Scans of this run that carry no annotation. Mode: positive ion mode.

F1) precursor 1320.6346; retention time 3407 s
1117.914:100 630.775:71 810.755:68 1116.921:58 629.783:52 954.004:45 954.812:43 955.953:38 612.674:33 811.952:32 952.842:32 611.811:30 610.996:28 613.808:26 793.551:23 692.620:22 1115.869:22 628.637:21 1055.885:21 654.760:18 631.614:18 1114.907:14 790.684:14 783.841:14 995.886:13 1262.225:13 936.628:12 1300.494:11 792.724:11 1260.795:9 764.689:8 1262.951:7 740.593:6 699.623:6 1286.069:6 280.292:6

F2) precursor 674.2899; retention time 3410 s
656.742:100 364.328:78 655.701:58 657.555:44 296.286:18 295.365:14 390.368:12 617.480:11 392.388:10 297.241:9 638.823:9 627.861:9 640.023:9 576.742:8 533.577:8 401.491:8 523.513:7 341.347:7 513.587:7 612.162:7 616.511:7 654.226:6 342.116:6 437.442:5 545.398:5 601.890:5 340.136:5 581.765:5 408.497:5 543.405:5 561.720:5 488.494:5 327.374:5 514.805:4 467.570:4 445.213:4

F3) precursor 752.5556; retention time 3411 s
611.586:100 365.289:15 364.316:12 390.299:9 734.593:9 391.296:7 366.278:7 392.289:7 388.338:6 389.351:5 387.324:3 393.303:3 363.344:2 362.288:2 361.312:2 733.648:1 394.304:1

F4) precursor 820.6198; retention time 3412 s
184.028:100 185.021:15 680.606:12 762.692:5 761.569:2 638.523:2 678.603:1 679.784:1

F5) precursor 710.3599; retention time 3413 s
264.269:100 266.284:65 267.288:65 283.263:21 252.270:12 282.279:11 184.071:8 297.280:8 496.000:8 443.675:7 333.319:7 670.057:7 682.370:7 619.352:7 532.537:6 128.845:6 308.120:6 167.041:6 277.857:6

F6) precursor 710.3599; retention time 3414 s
530.492:100 692.688:66 548.617:51 693.645:51 667.565:50 283.333:42 654.640:29 297.306:27 691.689:22 653.703:20 311.339:19 675.665:17 518.904:17 227.177:16 532.607:15 429.311:12 653.014:12 666.642:10 612.674:10 682.676:9 292.314:9 495.692:9 350.365:9 623.717:9 255.273:9 284.270:8 247.248:8 465.330:8 673.944:8 676.778:8 444.403:8 580.525:8 184.175:8 695.277:8 371.191:8 604.612:7

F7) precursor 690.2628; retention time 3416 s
549.516:100 634.499:51 672.629:49 633.412:48 671.610:30 365.346:29 184.069:22 364.239:20 351.333:16 366.277:11 350.326:10 568.465:9 377.341:8 578.452:8 304.062:8 681.269:8 673.530:8 376.411:7 326.197:6 378.279:6 654.662:6 392.391:6 405.492:6 283.303:6 444.304:6 653.618:5 379.332:5 327.291:5 567.396:5 352.362:5 391.421:5 511.403:5 255.236:4 550.405:4 647.447:4 339.226:4

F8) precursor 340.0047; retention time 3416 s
340.005:100 276.043:22 130.992:14 196.983:5 218.985:2 104.017:2 121.019:2 263.011:1 230.021:1 216.989:1 105.024:1 118.992:1 91.008:1 124.023:1 168.988:1 309.993:1

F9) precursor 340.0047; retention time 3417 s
276.062:100 263.105:23 265.301:16 323.403:15 104.114:14 197.182:13 219.095:11 248.241:6 230.141:6 131.037:6 247.233:6 303.337:5 177.101:5 124.134:4 325.126:3 193.154:3 165.907:2 93.126:2 228.277:2 141.153:2 294.173:2 139.183:1 233.923:1 237.179:1 185.085:1

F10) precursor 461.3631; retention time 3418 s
289.098:100 141.095:91 303.082:85 155.128:65 99.062:50 307.182:48 85.115:43 321.180:36 443.441:30 149.090:16 113.111:7 83.097:7 191.219:6 167.083:5 442.497:4 403.412:3 177.218:3 125.139:2 405.412:2 335.273:2 123.142:2 251.264:2 233.261:2 444.418:2 301.222:2 137.129:2 275.265:2 209.226:2 121.116:1 404.468:1 293.290:1 205.195:1 181.204:1 139.142:1 179.140:1 389.753:1

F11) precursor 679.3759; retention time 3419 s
662.397:100 322.038:97 323.327:74 623.495:29 661.427:22 305.329:17 567.403:5 622.205:3 660.447:3 324.186:2 659.540:2 165.138:1 151.103:1 511.369:1 209.268:1 309.341:1

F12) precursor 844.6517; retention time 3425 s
184.074:100 309.279:90 281.248:86 659.597:19 703.566:4 125.000:3 121.102:2 321.313:2 95.085:2 109.101:2 123.116:2 104.107:2 530.429:2 620.851:2 492.422:2 93.070:1 364.036:1 650.220:1 613.053:1 836.731:1 216.051:1 306.240:1 219.210:1 735.866:1 250.039:1 622.919:1 586.337:1 376.889:1 209.776:1 113.078:1

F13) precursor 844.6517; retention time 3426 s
659.686:100 786.688:32 703.634:28 309.301:26 281.209:20 658.789:6 785.689:4 184.082:4 826.755:4 784.741:2 657.676:1

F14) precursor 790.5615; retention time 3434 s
184.074:100 649.517:69 164.009:28 185.077:27 186.078:23 627.535:18 120.966:17 605.551:13 341.305:9 747.492:7 187.082:4 463.224:3 125.000:3 443.255:2 461.263:2 145.998:2 667.522:2 95.086:1 146.982:1 109.101:1 267.267:1 352.286:1 339.293:1 731.499:1

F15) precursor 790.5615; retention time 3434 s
605.612:100 747.552:17 649.582:17 184.081:5 185.080:2 606.365:2 731.592:2 667.596:1 186.147:1

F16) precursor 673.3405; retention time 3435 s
656.375:100 655.477:54 297.257:32 295.302:20 341.986:12 343.030:8 341.079:4 637.819:4 638.852:4 640.093:3 657.092:3 526.569:2 615.768:2 181.214:2 510.550:2 393.240:2 407.921:2 653.748:2 616.531:1 416.863:1 512.672:1 627.771:1 458.426:1 233.105:1 588.523:1 599.869:1 187.198:1 537.747:1 517.610:1 614.790:1

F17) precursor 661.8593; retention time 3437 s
605.375:100 549.313:50 606.379:40 550.318:11 647.888:5 436.955:5 283.263:5 584.749:4 466.296:4 231.978:4 226.991:4 553.230:4 127.094:4 316.895:4

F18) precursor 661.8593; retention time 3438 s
605.396:100 606.387:34 643.651:26 549.316:12 644.570:4 550.391:4 269.331:4 603.649:2 633.818:2 601.627:2 493.226:2 573.717:1 463.010:1 645.803:1 519.655:1 607.084:1 626.647:1 241.126:1 378.460:1 615.995:1

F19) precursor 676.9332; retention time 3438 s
184.073:100 313.274:56 656.785:17 124.954:16 463.300:15 547.639:15 531.962:14 156.205:13

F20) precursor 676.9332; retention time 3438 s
621.356:100 658.662:80 364.234:70 659.551:31 283.252:30 619.958:18 313.203:17 392.346:14 184.006:13 660.479:12 630.512:10 393.250:9 657.940:9 365.272:7 616.558:7 641.732:7 618.954:6 367.417:6 558.731:5 419.489:5 645.800:4 561.528:4 649.754:4 565.365:4 539.835:4 191.169:4 593.450:4 583.521:4 547.427:4 345.311:4 378.305:4 615.742:3 523.519:3 359.426:3 640.669:3 500.726:3

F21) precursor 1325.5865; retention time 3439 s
786.723:100 787.634:33 1308.041:21 774.699:15 768.564:13 760.727:12 718.790:11 788.904:11 1294.812:10 1282.903:9 942.952:7 746.874:7 770.677:6 1279.056:6 791.548:6 912.627:6 1307.105:6 745.466:5 941.556:5 1266.145:5 721.017:5 728.381:5 538.745:4 1140.875:4 928.685:4 550.444:4 951.004:3 1309.188:3 1289.971:3 769.393:2 744.581:2 1053.998:1

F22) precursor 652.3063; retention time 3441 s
283.297:100 634.770:19 509.319:12 635.639:10 297.318:4 633.689:3 283.912:2 341.331:2 295.323:2 596.447:2 352.419:1 589.749:1

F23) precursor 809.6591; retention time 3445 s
184.056:100 750.601:37 749.602:35 791.746:11 626.614:8 625.586:7 668.717:4 185.045:4 751.722:3 792.712:2 766.490:1

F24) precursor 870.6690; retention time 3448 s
685.729:100 729.775:72 812.800:53 184.120:19 852.909:9 684.842:6 811.873:6 309.322:5 811.154:4 586.382:3 563.952:3 526.424:3 772.737:3 683.881:2 807.795:2 587.856:2 862.456:2 835.745:2 648.483:2 853.802:2 769.836:2 783.009:2 490.447:2 363.442:1 801.826:1 813.549:1 443.515:1 262.225:1 857.385:1

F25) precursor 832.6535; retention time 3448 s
184.074:100 649.515:28 309.279:16 269.248:14 773.503:13 369.211:11 146.982:7 627.535:4 691.566:3 789.479:3 185.077:2 369.156:2 125.000:2 179.982:1 246.090:1 405.335:1 503.233:1 505.205:1 446.240:1 274.052:1

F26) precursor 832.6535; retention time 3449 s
773.612:100 789.552:46 691.632:41 774.791:21 647.694:18 649.612:16 184.098:12 309.353:11 269.336:9 772.968:8 709.583:7 747.785:6 814.877:5 734.606:5 369.244:2 548.240:2 646.746:2 815.882:2 757.348:2 645.800:2 502.361:2 800.748:2 797.745:1 557.444:1 576.599:1 474.547:1 475.534:1 354.798:1 505.365:1 790.831:1

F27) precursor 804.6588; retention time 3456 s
184.074:100 185.077:27 186.078:26 187.082:6 663.528:4 745.513:3 164.008:3 95.085:3 619.572:2 414.308:2 146.982:2 120.966:2 125.000:2 641.546:2 415.308:2 105.071:1 97.100:1 104.107:1 389.305:1 109.101:1 736.295:1 91.046:1 540.861:1

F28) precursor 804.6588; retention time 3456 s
619.632:100 663.664:45 746.736:23 184.051:11 745.631:10 786.705:9 391.319:8 761.584:8 605.606:7 443.460:6 444.373:6 390.367:5 787.761:5 414.393:4 442.381:3 416.412:3 185.085:3 635.683:3 413.351:3 392.436:3 762.665:3 415.411:2 417.390:2 664.640:2 186.133:2 769.858:2 744.833:1 785.846:1 418.269:1 389.366:1 606.669:1 661.982:1 795.732:1

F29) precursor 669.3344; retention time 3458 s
652.206:100 295.266:89 340.005:35 277.261:13 650.826:7 151.146:3 613.624:2 652.874:2 195.226:2 207.227:2 165.208:1

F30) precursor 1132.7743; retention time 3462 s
1114.818:100 628.635:66 952.836:22 970.779:13 646.677:12 790.746:9 610.636:5 309.312:4 720.555:3 721.681:3 808.553:3 790.113:2 910.592:1 772.513:1 262.756:1 784.774:1 264.316:1 742.818:1 989.859:1 747.668:1

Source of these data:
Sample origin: Homo sapiens
Instrument: LTQ Orbitrap Velos
Study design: Primary human microvascular endothelial cells were infected with icMERS-CoV or mock-treated, and lipids were profiled over a 0 to 48 h time course. The design compares infected cells with time-matched mock controls to capture the host lipidome response.
Sample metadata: material: primary human microvascular endothelial cells; method: lipidomics, positive mode, HSS T3 column, LTQ Orbitrap Velos; treatment: mock infection; extract: MPLEx chloroform phase (lipids); time: 0 h
Dataset: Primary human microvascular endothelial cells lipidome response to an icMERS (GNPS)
